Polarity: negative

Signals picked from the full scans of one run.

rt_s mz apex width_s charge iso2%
454 172.830 2.3e1 3 - -
454 329.244 4.1e0 7 - -
454 405.259 3.0e0 7 - -
455 159.868 1.3e1 4 - -
455 176.827 6.7e0 4 - -
455 129.867 8.1e0 6 - -
457 197.808 2.9e1 32 - -
457 127.871 2.6e1 20 - -
457 117.927 1.4e1 13 - -
457 100.932 1.4e1 7 - -
457 141.868 1.3e1 4 - -
457 134.884 1.1e1 5 - -
457 157.859 9.1e0 11 - -
457 146.932 1.3e1 5 - -
457 162.981 1.2e1 9 - -
457 103.916 1.0e1 4 - -
457 151.876 5.1e0 4 - -
457 144.929 5.1e0 4 - -
458 118.931 5.6e0 4 - -
458 180.862 1.0e1 5 - -
458 143.862 7.3e0 3 - -
459 177.841 7.1e0 4 - -
459 129.871 1.0e1 3 - -
459 153.874 6.1e0 4 - -
460 162.839 3.1e1 27 - -
460 102.948 2.4e1 6 - -
460 127.867 2.2e1 9 - -
460 101.934 6.1e0 11 - -
460 136.873 5.0e0 3 - -
460 197.864 4.1e0 6 - -
460 387.797 3.0e0 10 - -
460 103.919 1.0e1 4 - -
461 170.833 3.2e1 24 - -
461 145.930 9.1e0 3 - -
461 195.809 2.2e1 10 - -
461 100.929 1.9e1 5 - -
461 164.836 1.2e1 7 - -
461 118.989 8.5e0 4 - -
462 206.971 1.1e1 6 - -
462 159.863 1.8e1 2 - -
462 135.899 7.1e0 4 - -
463 170.837 2.8e1 9 - -
463 102.944 2.2e1 4 - -
463 103.924 9.2e0 4 - -
463 218.867 6.1e0 3 - -
463 265.807 5.1e0 4 - -
464 130.881 3.5e0 6 - -
464 197.805 3.2e1 8 - -
464 151.883 8.4e0 3 - -
464 179.841 6.1e0 3 - -
465 172.831 2.3e1 8 - -
465 178.863 6.7e0 5 - -
465 137.009 4.1e1 6 - -
465 141.867 1.5e1 2 - -
465 112.990 5.1e0 6 - -
466 160.840 2.5e1 12 - -
466 262.859 7.1e0 4 - -
468 168.836 2.0e1 10 - -
468 171.832 4.1e0 6 - -
468 195.806 1.5e1 3 - -
468 143.865 9.1e0 6 - -
468 158.842 3.0e0 5 - -
469 164.891 3.0e0 5 - -
469 151.874 7.1e0 6 - -
469 328.760 3.5e0 4 - -
470 263.861 4.1e0 5 - -
470 579.193 3.0e0 4 - -
470 137.010 3.4e1 3 - -
470 183.016 1.5e1 15 - -
470 182.870 4.1e0 5 - -
470 112.985 3.0e0 2 - -
471 100.945 6.1e0 4 - -
471 134.867 7.5e0 4 - -
472 199.810 1.4e1 2 - -
472 103.920 1.1e1 11 - -
472 178.972 5.1e0 3 - -
472 133.013 4.1e0 6 - -
472 316.859 4.1e0 3 - -
472 124.887 4.1e0 5 - -
473 137.008 4.5e1 44 - -
473 161.925 3.0e0 3 - -
473 122.890 7.1e0 8 - -
474 205.843 1.6e1 2 - -
474 168.837 2.5e1 5 - -
474 100.932 1.3e1 4 - -
474 186.889 3.4e0 5 - -
475 206.967 1.4e1 4 - -
475 159.866 1.4e1 3 - -
475 178.974 7.1e0 4 - -
475 142.944 3.0e0 4 - -
475 170.833 2.3e1 7 - -
476 102.948 2.2e1 16 - -
476 117.930 1.5e1 7 - -
476 162.978 1.0e1 5 - -
476 101.934 5.2e0 5 - -
477 141.869 1.2e1 6 - -
477 128.921 3.0e0 5 - -
477 104.930 6.1e0 3 - -
478 205.913 4.1e0 3 - -
478 505.165 4.1e0 4 - -
478 560.099 4.1e0 3 - -
478 158.928 3.0e0 5 - -
479 162.838 2.6e1 26 - -
479 100.935 1.2e1 6 - -
479 552.088 6.8e0 4 - -
479 144.922 4.1e0 4 - -
479 134.986 8.1e0 4 - -
479 564.100 7.1e0 3 - -
479 153.870 5.8e0 4 - -
479 475.092 4.1e0 3 - -
480 552.069 6.7e0 5 - -
481 115.920 2.7e1 44 - -
481 134.900 6.8e0 5 - -
482 157.859 8.1e0 2 - -
483 124.888 4.1e0 4 - -
483 125.901 1.1e1 3 - -
483 165.857 7.0e0 4 - -
484 168.837 2.3e1 8 - -
484 152.902 5.1e0 6 - -
485 199.798 1.4e1 4 - -
486 205.842 7.3e0 5 - -
486 136.864 5.3e0 4 - -
486 162.931 4.1e0 4 - -
487 163.862 1.5e1 8 - -
487 134.984 1.0e1 4 - -
487 164.837 9.1e0 8 - -
487 205.834 7.1e0 5 - -
487 127.871 2.5e1 5 - -
487 118.994 9.3e0 6 - -
487 143.866 8.1e0 4 - -
488 118.901 4.1e0 6 - -
488 172.831 2.6e1 11 - -
489 146.938 1.2e1 7 - -
489 144.897 5.1e0 3 - -
489 145.928 1.4e1 4 - -
489 179.931 4.1e0 4 - -
490 262.858 8.1e0 3 - -
490 162.975 8.0e0 4 - -
490 147.897 5.1e0 3 - -
490 135.894 4.1e0 5 - -
490 186.852 4.1e0 4 - -
490 160.843 2.6e1 9 - -
490 199.805 2.1e1 9 - -
490 206.967 9.1e0 4 - -
490 118.997 7.1e0 4 - -
490 1932.697 3.0e0 4 - -
491 161.857 2.1e1 3 - -
491 136.879 8.1e0 4 - -
491 129.869 6.1e0 5 - -
491 150.901 4.8e0 5 - -
491 159.872 1.7e1 4 - -
491 123.902 1.2e1 3 - -
491 134.988 8.3e0 7 - -
491 739.603 3.0e0 4 - -
492 130.885 4.1e0 5 - -
492 112.984 4.1e0 5 - -
492 199.794 9.1e0 7 - -
492 177.852 4.6e0 3 - -
493 178.977 8.1e0 10 - -
494 114.932 1.0e1 2 - -
494 103.921 1.4e1 6 - -
494 134.894 1.1e1 9 - -
495 197.807 2.9e1 7 - -
495 565.136 3.0e0 5 - -
495 183.013 1.5e1 6 - -
496 127.869 2.5e1 15 - -
496 173.873 1.2e1 6 - -
496 163.862 1.0e1 4 - -
496 162.983 9.8e0 5 - -
496 206.823 4.1e0 4 - -
496 219.846 4.1e0 5 - -
497 141.866 8.1e0 3 - -
497 134.867 6.7e0 6 - -
497 124.885 3.0e0 5 - -
497 561.108 3.0e0 4 - -
497 174.833 1.4e1 5 - -
497 122.896 7.1e0 3 - -
497 534.125 3.0e0 4 - -
498 115.920 2.8e1 8 - -
498 135.904 4.1e0 4 - -
498 172.833 2.7e1 7 - -
498 134.982 1.2e1 8 - -
498 169.888 6.1e0 3 - -
498 164.836 6.1e0 5 - -
499 125.875 3.7e1 6 - -
499 170.833 3.4e1 37 - -
499 118.993 6.1e0 13 - -
499 166.835 5.1e0 6 - -
499 492.079 5.1e0 5 - -
499 117.928 1.9e1 18 - -
500 218.869 6.1e0 3 - -
500 143.855 4.6e0 5 - -
500 473.095 3.0e0 4 - -
501 115.919 2.4e1 7 - -
502 205.840 1.1e1 7 - -
502 182.864 6.2e0 4 - -
502 171.907 3.0e0 4 - -
502 125.931 7.1e0 5 - -
502 834.531 3.0e0 3 - -
503 123.905 5.1e0 6 - -
